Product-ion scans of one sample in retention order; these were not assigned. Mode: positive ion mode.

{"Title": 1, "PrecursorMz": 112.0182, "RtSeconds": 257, "masses": [77.0132, 79.9970, 88.0047, 89.0024, 97.0100, 98.0077, 100.0113, 101.0119, 107.0127, 112.0183], "heights": [2, 4, 5, 100, 2, 57, 5, 2, 3, 2]}

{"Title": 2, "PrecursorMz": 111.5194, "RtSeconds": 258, "masses": [57.9356, 77.0134, 78.9993, 79.9972, 88.0047, 89.0024, 97.0099, 98.0076, 100.0113, 106.0153], "heights": [4, 2, 4, 4, 100, 59, 56, 28, 6, 3]}

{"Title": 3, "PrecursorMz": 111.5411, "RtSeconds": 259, "masses": [57.9356, 68.0081, 77.0133, 78.9994, 79.9970, 88.0047, 89.0024, 97.0099, 98.0077, 100.0112], "heights": [2, 3, 4, 4, 4, 100, 85, 48, 48, 11]}

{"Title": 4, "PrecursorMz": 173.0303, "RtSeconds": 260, "masses": [99.0037, 122.0194, 130.9666, 131.9681, 132.0037, 145.0353, 148.9770, 149.9795, 150.0142, 173.0299], "heights": [33, 99, 7, 7, 40, 9, 8, 8, 100, 12]}

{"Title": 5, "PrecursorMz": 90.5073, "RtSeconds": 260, "masses": [56.9656, 70.0657, 72.0814], "heights": [33, 7, 100]}

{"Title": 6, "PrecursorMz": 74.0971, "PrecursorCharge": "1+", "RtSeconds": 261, "masses": [56.0502, 57.0342, 57.0706, 74.0970], "heights": [40, 14, 2, 100]}

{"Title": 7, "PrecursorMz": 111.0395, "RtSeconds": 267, "masses": [57.9356, 78.9993, 88.0047, 97.0099, 98.9618, 100.0120, 106.0153], "heights": [1, 5, 100, 53, 2, 2, 4]}

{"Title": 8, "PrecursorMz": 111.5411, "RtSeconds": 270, "masses": [77.0133, 78.9996, 79.9973, 88.0047, 89.0024, 97.0099, 98.0076, 100.0113, 106.0152, 107.0131], "heights": [3, 4, 3, 100, 95, 62, 52, 11, 4, 4]}

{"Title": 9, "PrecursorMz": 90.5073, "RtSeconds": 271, "masses": [56.9657, 70.0662, 72.0814, 78.0174], "heights": [15, 4, 100, 4]}

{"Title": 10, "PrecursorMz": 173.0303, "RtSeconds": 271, "masses": [99.0036, 122.0194, 130.9665, 131.9690, 132.0036, 145.0352, 148.9770, 149.9797, 150.0141, 173.0299], "heights": [29, 100, 7, 7, 39, 9, 7, 8, 96, 14]}

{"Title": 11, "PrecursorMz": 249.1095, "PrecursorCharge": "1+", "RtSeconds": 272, "masses": [55.9352, 56.9657, 128.9508, 135.0805, 171.0571, 208.0754, 217.0804, 225.9151, 243.9270, 249.1095], "heights": [35, 3, 4, 6, 6, 35, 4, 18, 5, 100]}

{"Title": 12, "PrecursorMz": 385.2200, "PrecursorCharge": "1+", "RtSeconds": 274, "masses": [71.0624, 153.1857, 180.2097, 385.2198], "heights": [15, 4, 4, 100]}

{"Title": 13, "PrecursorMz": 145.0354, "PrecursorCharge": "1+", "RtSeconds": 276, "masses": [60.9871, 62.9297, 71.0498, 78.9977, 97.0080, 99.0445, 104.0089, 121.9663, 122.0194, 145.0352], "heights": [3, 7, 4, 6, 15, 19, 5, 18, 100, 15]}

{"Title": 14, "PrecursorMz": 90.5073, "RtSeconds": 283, "masses": [65.0096, 72.0814, 83.0643, 83.0758], "heights": [4, 100, 4, 4]}

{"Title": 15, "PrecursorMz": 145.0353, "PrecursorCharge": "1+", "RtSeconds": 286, "masses": [60.9871, 62.9297, 78.9976, 97.0080, 99.0444, 104.0091, 121.9663, 122.0194, 140.0301, 145.0352], "heights": [4, 7, 8, 10, 13, 4, 15, 100, 3, 17]}

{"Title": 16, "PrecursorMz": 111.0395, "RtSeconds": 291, "masses": [57.9355, 78.9994, 88.0047, 97.0099, 98.9620, 100.0118, 106.0151], "heights": [2, 3, 100, 56, 2, 3, 3]}

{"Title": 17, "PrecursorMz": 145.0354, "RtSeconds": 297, "masses": [60.9872, 62.9298, 71.0497, 78.9977, 97.0080, 99.0445, 121.9664, 122.0194, 140.0295, 145.0354], "heights": [4, 6, 3, 6, 12, 10, 15, 100, 3, 14]}

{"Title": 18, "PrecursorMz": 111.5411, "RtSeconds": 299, "masses": [57.9357, 78.9994, 79.9970, 88.0048, 89.0024, 97.0100, 98.0077, 98.9620, 100.0112, 106.0151], "heights": [2, 5, 2, 100, 95, 61, 58, 1, 15, 2]}

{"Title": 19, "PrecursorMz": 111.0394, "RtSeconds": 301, "masses": [57.9355, 78.9995, 88.0047, 97.0099, 98.9617, 100.0120, 106.0153], "heights": [1, 3, 100, 54, 2, 3, 3]}

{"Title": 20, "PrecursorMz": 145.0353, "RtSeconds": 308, "masses": [60.9873, 62.9298, 71.0498, 78.9977, 97.0081, 99.0445, 121.9664, 122.0195, 140.0298, 145.0353], "heights": [4, 8, 4, 7, 13, 10, 21, 100, 4, 17]}

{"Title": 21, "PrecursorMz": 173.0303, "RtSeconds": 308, "masses": [99.0037, 104.0089, 107.9506, 122.0195, 130.9666, 132.0037, 145.0353, 149.9787, 150.0142, 173.0300], "heights": [29, 6, 6, 100, 7, 36, 10, 9, 89, 17]}

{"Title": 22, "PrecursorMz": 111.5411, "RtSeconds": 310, "masses": [77.0133, 78.9995, 88.0047, 89.0023, 97.0099, 98.0076, 98.9615, 100.0112, 106.0147, 107.0126], "heights": [2, 2, 98, 100, 59, 59, 2, 16, 2, 2]}

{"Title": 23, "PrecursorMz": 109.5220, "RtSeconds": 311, "masses": [67.0549, 72.9377, 74.9981, 77.9992, 82.0656, 86.0068, 87.0045, 90.9481, 96.0097, 98.0139], "heights": [4, 4, 5, 17, 4, 3, 100, 3, 17, 12]}

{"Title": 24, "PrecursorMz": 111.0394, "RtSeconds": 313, "masses": [57.9355, 78.9993, 88.0047, 97.0099, 100.0114, 106.0150], "heights": [2, 4, 100, 57, 5, 4]}

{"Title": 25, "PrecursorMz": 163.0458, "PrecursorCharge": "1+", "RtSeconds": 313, "masses": [80.9306, 80.9456, 98.9559, 116.9663, 121.9572, 122.0194, 138.0343, 139.9822, 140.0298, 163.0459], "heights": [4, 23, 5, 30, 8, 5, 10, 61, 100, 56]}

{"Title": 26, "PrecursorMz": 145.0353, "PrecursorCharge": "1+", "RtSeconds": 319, "masses": [60.9872, 62.9297, 78.9977, 97.0080, 99.0445, 104.0090, 121.9664, 122.0194, 140.0296, 145.0353], "heights": [4, 8, 7, 14, 11, 4, 21, 100, 4, 17]}

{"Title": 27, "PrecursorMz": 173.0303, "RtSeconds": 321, "masses": [99.0036, 122.0194, 130.9665, 131.9680, 132.0036, 145.0353, 148.9770, 149.9790, 150.0141, 173.0300], "heights": [29, 100, 7, 6, 43, 13, 7, 7, 93, 16]}

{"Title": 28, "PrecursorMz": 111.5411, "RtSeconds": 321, "masses": [57.9355, 78.9995, 79.9972, 88.0047, 89.0023, 91.0064, 97.0099, 98.0076, 100.0114, 106.0152], "heights": [2, 5, 5, 100, 98, 4, 62, 62, 20, 2]}

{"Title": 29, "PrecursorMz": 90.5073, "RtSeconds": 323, "masses": [70.0659, 72.0814], "heights": [4, 100]}

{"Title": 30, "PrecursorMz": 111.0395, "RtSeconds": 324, "masses": [57.9354, 78.9992, 88.0047, 97.0100, 100.0110, 106.0153], "heights": [2, 4, 100, 58, 4, 4]}

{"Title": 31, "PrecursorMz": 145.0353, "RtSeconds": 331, "masses": [62.9297, 78.9976, 97.0080, 99.0444, 103.9559, 104.0090, 121.9663, 122.0194, 140.0297, 145.0352], "heights": [10, 6, 13, 11, 3, 4, 26, 100, 5, 18]}

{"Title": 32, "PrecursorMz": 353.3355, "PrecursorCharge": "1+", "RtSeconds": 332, "masses": [57.0342, 57.0706, 85.0289, 95.0859, 153.1583, 183.1742, 285.2057, 353.3355], "heights": [1, 1, 100, 1, 2, 1, 5, 53]}

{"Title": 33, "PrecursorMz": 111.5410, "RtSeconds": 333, "masses": [57.9356, 78.9996, 79.9973, 88.0047, 89.0023, 97.0099, 98.0076, 100.0114, 106.0152, 107.0127], "heights": [2, 3, 3, 100, 96, 59, 65, 26, 2, 5]}

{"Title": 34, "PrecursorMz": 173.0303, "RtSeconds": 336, "masses": [99.0037, 104.0089, 122.0194, 130.9664, 132.0037, 145.0354, 148.9771, 149.9795, 150.0142, 173.0300], "heights": [29, 6, 100, 6, 42, 14, 6, 7, 89, 18]}

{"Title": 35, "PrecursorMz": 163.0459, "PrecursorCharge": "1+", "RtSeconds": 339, "masses": [80.9307, 80.9455, 84.9600, 116.9664, 121.9571, 122.0195, 138.0343, 139.9822, 140.0298, 163.0459], "heights": [6, 15, 6, 29, 8, 6, 9, 55, 100, 61]}

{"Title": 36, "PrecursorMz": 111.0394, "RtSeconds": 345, "masses": [57.9355, 78.9993, 88.0047, 97.0099, 98.9618, 100.0114, 106.0149], "heights": [2, 6, 100, 54, 1, 5, 3]}

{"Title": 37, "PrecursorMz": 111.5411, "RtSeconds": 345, "masses": [57.9356, 79.9970, 88.0047, 89.0023, 91.0062, 97.0099, 98.0076, 100.0112, 106.0148, 107.0127], "heights": [2, 1, 100, 94, 2, 48, 49, 22, 3, 2]}

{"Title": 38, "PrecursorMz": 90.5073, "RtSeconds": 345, "masses": [70.0657, 72.0814, 74.9902], "heights": [5, 100, 4]}

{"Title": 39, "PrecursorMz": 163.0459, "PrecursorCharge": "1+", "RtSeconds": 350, "masses": [80.9307, 80.9455, 98.9557, 116.9664, 121.9568, 122.0190, 138.0343, 139.9822, 140.0298, 163.0459], "heights": [4, 14, 6, 24, 8, 7, 8, 47, 100, 58]}

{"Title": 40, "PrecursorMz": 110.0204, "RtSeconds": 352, "masses": [69.0452, 72.9377, 74.9981, 77.9993, 82.0655, 87.0045, 90.9481, 96.0097, 98.0138, 110.0204], "heights": [2, 3, 3, 12, 5, 100, 3, 12, 4, 7]}

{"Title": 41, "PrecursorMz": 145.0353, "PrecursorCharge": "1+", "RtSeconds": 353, "masses": [62.9297, 78.9976, 97.0081, 99.0445, 103.9560, 104.0089, 121.9664, 122.0194, 140.0301, 145.0352], "heights": [16, 6, 11, 12, 5, 5, 36, 100, 5, 17]}

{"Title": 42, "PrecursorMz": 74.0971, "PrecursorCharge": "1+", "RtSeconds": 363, "masses": [56.0502, 57.0342, 57.0706, 70.1311, 74.0970], "heights": [29, 12, 2, 2, 100]}

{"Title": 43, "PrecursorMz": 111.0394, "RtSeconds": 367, "masses": [57.9356, 78.9993, 88.0047, 97.0099, 98.9615, 100.0113, 106.0153], "heights": [3, 4, 100, 57, 2, 5, 3]}

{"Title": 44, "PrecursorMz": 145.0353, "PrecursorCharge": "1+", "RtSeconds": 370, "masses": [62.9298, 71.0498, 78.9976, 97.0080, 99.0444, 103.9559, 121.9663, 122.0194, 140.0298, 145.0354], "heights": [24, 5, 7, 12, 17, 8, 53, 100, 6, 20]}

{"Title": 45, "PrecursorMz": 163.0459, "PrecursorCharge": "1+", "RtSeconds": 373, "masses": [69.9071, 80.9308, 80.9455, 84.9604, 116.9665, 121.9570, 122.0193, 139.9821, 140.0298, 163.0460], "heights": [8, 8, 16, 9, 25, 13, 7, 54, 100, 66]}

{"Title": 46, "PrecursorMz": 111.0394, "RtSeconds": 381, "masses": [57.9354, 78.9994, 88.0047, 97.0100, 100.0112, 106.0153], "heights": [1, 4, 100, 52, 5, 3]}

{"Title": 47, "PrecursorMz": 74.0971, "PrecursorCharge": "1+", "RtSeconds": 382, "masses": [56.0503, 57.0343, 57.0707, 74.0971], "heights": [28, 10, 3, 100]}

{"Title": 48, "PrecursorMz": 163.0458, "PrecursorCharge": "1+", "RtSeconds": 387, "masses": [80.9309, 80.9455, 84.9604, 105.0340, 116.9665, 121.9570, 122.0196, 139.9822, 140.0299, 163.0461], "heights": [8, 14, 7, 7, 24, 13, 9, 57, 100, 67]}

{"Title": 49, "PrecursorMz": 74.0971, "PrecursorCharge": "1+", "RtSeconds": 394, "masses": [56.0502, 57.0343, 57.0455, 57.0706, 74.0970], "heights": [22, 9, 1, 2, 100]}

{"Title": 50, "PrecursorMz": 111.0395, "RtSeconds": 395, "masses": [57.9354, 78.9993, 88.0047, 97.0099, 100.0110, 106.0150], "heights": [2, 4, 100, 53, 6, 3]}

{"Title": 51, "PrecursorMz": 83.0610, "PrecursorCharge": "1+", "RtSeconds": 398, "masses": [52.4940, 53.9821, 57.7452, 70.1956, 70.1996, 80.0026, 83.0608], "heights": [6, 5, 6, 25, 14, 6, 100]}

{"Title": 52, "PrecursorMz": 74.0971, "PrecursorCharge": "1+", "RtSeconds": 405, "masses": [56.0502, 57.0342, 57.0706, 74.0970], "heights": [20, 8, 1, 100]}

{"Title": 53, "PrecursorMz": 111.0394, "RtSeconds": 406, "masses": [57.9355, 78.9995, 88.0047, 97.0100, 100.0113, 106.0154], "heights": [2, 4, 100, 60, 6, 4]}

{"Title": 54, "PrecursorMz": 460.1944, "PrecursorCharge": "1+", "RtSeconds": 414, "masses": [70.0160, 258.9940, 277.0049, 337.1158, 373.1346, 391.1458, 396.1514, 409.1561, 414.1612, 437.1801], "heights": [6, 11, 20, 7, 31, 100, 14, 10, 32, 6]}

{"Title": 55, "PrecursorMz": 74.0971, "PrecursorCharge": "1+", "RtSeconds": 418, "masses": [56.0502, 57.0342, 57.0706, 74.0970], "heights": [21, 8, 1, 100]}

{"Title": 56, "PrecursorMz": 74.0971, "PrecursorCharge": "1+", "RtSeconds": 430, "masses": [56.0502, 57.0342, 57.0706, 70.1749, 74.0970], "heights": [19, 8, 1, 1, 100]}

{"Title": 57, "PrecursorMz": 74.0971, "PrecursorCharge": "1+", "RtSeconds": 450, "masses": [56.0502, 57.0343, 57.0707, 69.5684, 74.0970], "heights": [18, 8, 2, 3, 100]}

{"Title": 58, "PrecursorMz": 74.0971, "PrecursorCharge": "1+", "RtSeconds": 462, "masses": [56.0502, 57.0342, 57.0706, 69.7595, 74.0970], "heights": [18, 8, 2, 3, 100]}

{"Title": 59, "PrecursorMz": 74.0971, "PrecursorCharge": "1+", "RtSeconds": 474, "masses": [56.0502, 57.0342, 57.0705, 69.8785, 74.0970], "heights": [14, 6, 1, 2, 100]}

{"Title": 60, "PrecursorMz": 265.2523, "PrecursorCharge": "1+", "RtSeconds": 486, "masses": [55.0550, 67.0549, 69.0705, 81.0705, 83.0861, 95.0860, 97.1016, 109.1014, 247.2420, 265.2513], "heights": [35, 26, 50, 36, 32, 40, 23, 20, 30, 100]}

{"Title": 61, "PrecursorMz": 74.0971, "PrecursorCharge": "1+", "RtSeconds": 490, "masses": [56.0502, 57.0342, 57.0705, 74.0970], "heights": [13, 6, 1, 100]}

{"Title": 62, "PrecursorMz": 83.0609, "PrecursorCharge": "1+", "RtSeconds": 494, "masses": [55.0550, 56.0502, 66.0743, 83.0608], "heights": [6, 34, 4, 100]}

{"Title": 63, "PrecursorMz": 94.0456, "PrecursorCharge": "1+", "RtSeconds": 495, "masses": [53.0393, 69.8783, 71.0298, 73.9763, 80.0348], "heights": [7, 39, 100, 5, 14]}

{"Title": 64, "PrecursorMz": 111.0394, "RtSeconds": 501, "masses": [57.9355, 78.9993, 84.9461, 88.0047, 97.0099, 98.9615, 100.0110, 106.0151], "heights": [1, 4, 1, 100, 48, 1, 6, 3]}

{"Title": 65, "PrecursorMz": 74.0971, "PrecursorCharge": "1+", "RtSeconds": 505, "masses": [56.0502, 57.0342, 57.0706, 74.0970], "heights": [12, 6, 1, 100]}

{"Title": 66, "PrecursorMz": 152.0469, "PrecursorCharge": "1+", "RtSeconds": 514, "masses": [78.9993, 88.0047, 97.0099, 100.0145, 111.0205, 115.9643, 116.9724, 120.0258, 133.9747, 138.9800], "heights": [7, 89, 38, 7, 100, 30, 4, 4, 13, 7]}

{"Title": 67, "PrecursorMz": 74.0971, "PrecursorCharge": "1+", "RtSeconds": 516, "masses": [56.0502, 57.0342, 57.0707, 74.0970], "heights": [13, 5, 2, 100]}

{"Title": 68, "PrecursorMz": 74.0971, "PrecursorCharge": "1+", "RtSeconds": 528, "masses": [56.0503, 57.0343, 57.0706, 58.0659, 74.0970], "heights": [12, 4, 1, 1, 100]}

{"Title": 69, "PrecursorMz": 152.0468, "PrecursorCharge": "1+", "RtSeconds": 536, "masses": [78.9994, 88.0047, 97.0100, 100.0147, 111.0205, 115.9643, 116.9722, 120.0255, 133.9748, 138.9802], "heights": [6, 85, 39, 7, 100, 27, 6, 4, 12, 8]}

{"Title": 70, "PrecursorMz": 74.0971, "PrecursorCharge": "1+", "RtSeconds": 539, "masses": [56.0502, 57.0343, 57.0706, 74.0970], "heights": [11, 3, 1, 100]}

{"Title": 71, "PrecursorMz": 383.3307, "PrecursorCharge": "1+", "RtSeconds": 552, "masses": [67.0547, 81.0705, 93.0705, 95.0860, 105.0702, 119.0859, 145.1013, 157.1014, 365.3205, 383.3297], "heights": [19, 35, 21, 52, 23, 19, 20, 26, 41, 100]}

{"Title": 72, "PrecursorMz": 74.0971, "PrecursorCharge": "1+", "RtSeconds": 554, "masses": [56.0502, 57.0343, 57.0706, 69.9718, 74.0970], "heights": [12, 2, 2, 1, 100]}

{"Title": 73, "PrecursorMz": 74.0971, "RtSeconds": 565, "masses": [56.0502, 57.0343, 57.0705, 58.0658, 74.0970], "heights": [15, 2, 1, 1, 100]}

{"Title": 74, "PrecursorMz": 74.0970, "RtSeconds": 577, "masses": [56.0502, 57.0343, 57.0706, 74.0970], "heights": [14, 2, 2, 100]}

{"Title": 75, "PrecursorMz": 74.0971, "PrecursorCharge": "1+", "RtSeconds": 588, "masses": [56.0502, 57.0342, 57.0706, 74.0970], "heights": [18, 2, 1, 100]}

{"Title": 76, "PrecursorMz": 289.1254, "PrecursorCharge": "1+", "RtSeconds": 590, "masses": [124.0873, 166.0975, 289.1251], "heights": [13, 11, 100]}

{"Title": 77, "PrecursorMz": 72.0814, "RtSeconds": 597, "masses": [53.0394, 54.0346, 55.0186, 55.0550, 56.0503, 57.0581, 70.0658, 72.0814], "heights": [1, 1, 3, 24, 1, 10, 1, 100]}

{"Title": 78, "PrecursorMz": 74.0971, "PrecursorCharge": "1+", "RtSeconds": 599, "masses": [56.0502, 57.0342, 57.0705, 58.0658, 74.0970], "heights": [16, 2, 1, 1, 100]}

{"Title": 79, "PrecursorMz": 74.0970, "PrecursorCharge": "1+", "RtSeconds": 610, "masses": [56.0502, 57.0342, 57.0705, 74.0970], "heights": [15, 1, 1, 100]}

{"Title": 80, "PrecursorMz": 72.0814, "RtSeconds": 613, "masses": [53.0393, 54.0346, 55.0186, 55.0550, 56.0502, 57.0580, 70.0658, 72.0814], "heights": [1, 1, 3, 23, 2, 9, 1, 100]}

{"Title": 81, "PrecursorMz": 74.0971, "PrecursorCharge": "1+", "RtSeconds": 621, "masses": [56.0502, 57.0343, 57.0705, 74.0970], "heights": [15, 1, 1, 100]}

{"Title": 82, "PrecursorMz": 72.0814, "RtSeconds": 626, "masses": [53.0393, 54.0346, 55.0186, 55.0550, 56.0502, 57.0580, 70.0658, 72.0814], "heights": [1, 1, 4, 24, 1, 10, 1, 100]}

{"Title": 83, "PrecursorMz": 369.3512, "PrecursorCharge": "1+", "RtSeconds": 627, "masses": [67.0549, 81.0704, 95.0859, 105.0702, 107.0857, 109.1015, 135.1169, 147.1168, 161.1325, 369.3504], "heights": [20, 45, 47, 26, 21, 35, 27, 51, 36, 100]}

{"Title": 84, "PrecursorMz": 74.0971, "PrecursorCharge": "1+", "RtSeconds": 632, "masses": [56.0503, 57.0342, 57.0706, 74.0970], "heights": [13, 1, 1, 100]}

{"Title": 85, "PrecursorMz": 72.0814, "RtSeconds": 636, "masses": [53.0394, 54.0346, 55.0186, 55.0550, 56.0502, 57.0581, 70.0658, 72.0814], "heights": [1, 1, 4, 23, 1, 9, 1, 100]}

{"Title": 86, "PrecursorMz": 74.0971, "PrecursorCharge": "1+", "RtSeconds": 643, "masses": [56.0502, 57.0343, 57.0706, 74.0970], "heights": [12, 1, 1, 100]}

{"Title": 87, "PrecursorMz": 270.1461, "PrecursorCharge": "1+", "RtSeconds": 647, "masses": [57.0706, 69.0708, 94.8787, 110.0715, 134.0713, 147.0663, 187.0976, 228.1248, 229.1198, 270.1461], "heights": [15, 9, 9, 15, 19, 14, 14, 18, 14, 100]}

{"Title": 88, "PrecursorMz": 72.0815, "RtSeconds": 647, "masses": [53.0394, 54.0346, 55.0187, 55.0550, 56.0503, 57.0581, 70.0658, 72.0814], "heights": [1, 1, 5, 25, 2, 10, 1, 100]}

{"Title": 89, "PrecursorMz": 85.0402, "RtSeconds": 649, "masses": [56.0504, 57.0455, 58.0659, 68.0502, 85.0402], "heights": [5, 12, 69, 100, 85]}

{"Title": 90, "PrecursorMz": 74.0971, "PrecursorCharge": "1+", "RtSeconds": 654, "masses": [56.0503, 57.0343, 74.0971], "heights": [11, 1, 100]}

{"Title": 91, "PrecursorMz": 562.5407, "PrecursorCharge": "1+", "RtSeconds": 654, "masses": [71.9787, 89.0602, 109.9945, 133.0860, 158.9635, 177.1123, 195.1228, 198.0393, 330.8431, 389.1559], "heights": [2, 58, 2, 23, 2, 4, 100, 2, 2, 2]}

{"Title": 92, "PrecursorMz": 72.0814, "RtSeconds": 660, "masses": [53.0394, 54.0346, 55.0186, 55.0550, 56.0502, 57.0580, 70.0658, 72.0814], "heights": [1, 1, 5, 24, 2, 10, 1, 100]}

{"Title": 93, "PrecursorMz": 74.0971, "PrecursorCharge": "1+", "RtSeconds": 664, "masses": [56.0502, 57.0343, 57.0706, 74.0970], "heights": [11, 1, 1, 100]}

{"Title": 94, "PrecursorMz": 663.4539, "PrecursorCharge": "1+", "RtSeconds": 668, "masses": [57.0706, 147.1167, 251.0464, 327.0776, 383.1403, 439.2028, 495.2655, 551.3287, 607.3911, 663.4531], "heights": [46, 7, 15, 100, 70, 77, 57, 66, 51, 12]}

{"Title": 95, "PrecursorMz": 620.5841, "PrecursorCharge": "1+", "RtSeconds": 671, "masses": [57.0706, 71.0862, 72.9846, 89.0602, 133.0861, 172.1949, 177.1122, 239.1488, 418.2314, 620.5809], "heights": [5, 3, 2, 72, 36, 2, 5, 100, 2, 3]}

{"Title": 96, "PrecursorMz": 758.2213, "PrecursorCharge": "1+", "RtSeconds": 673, "masses": [73.0474, 91.0579, 114.0737, 149.0449, 167.0555, 184.0735, 225.0429, 239.0946, 299.0614, 359.0282], "heights": [43, 85, 31, 27, 49, 65, 31, 23, 100, 29]}

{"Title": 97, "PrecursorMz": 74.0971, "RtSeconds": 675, "masses": [56.0502, 57.0343, 57.0706, 74.0970], "heights": [12, 1, 1, 100]}

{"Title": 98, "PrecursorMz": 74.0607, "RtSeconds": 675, "masses": [56.0502, 57.0342, 57.0706, 74.0606], "heights": [24, 2, 1, 100]}

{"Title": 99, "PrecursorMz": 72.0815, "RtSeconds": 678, "masses": [53.0393, 54.0346, 55.0186, 55.0550, 56.0502, 57.0581, 70.0658, 72.0814], "heights": [1, 1, 6, 26, 2, 10, 1, 100]}

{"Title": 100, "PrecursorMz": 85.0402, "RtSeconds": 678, "masses": [56.0503, 57.0455, 58.0659, 68.0501, 85.0402], "heights": [3, 8, 77, 100, 80]}

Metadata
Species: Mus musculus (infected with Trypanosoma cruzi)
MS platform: Q Exactive
Sample: method: polar C18, positive mode, Q Exactive; latitude and longitude as deposited: 35.19 N, 97.44 W; extract: methanol (100%); health: acute Chagas disease; material: blood plasma; treatment: vehicle
Project: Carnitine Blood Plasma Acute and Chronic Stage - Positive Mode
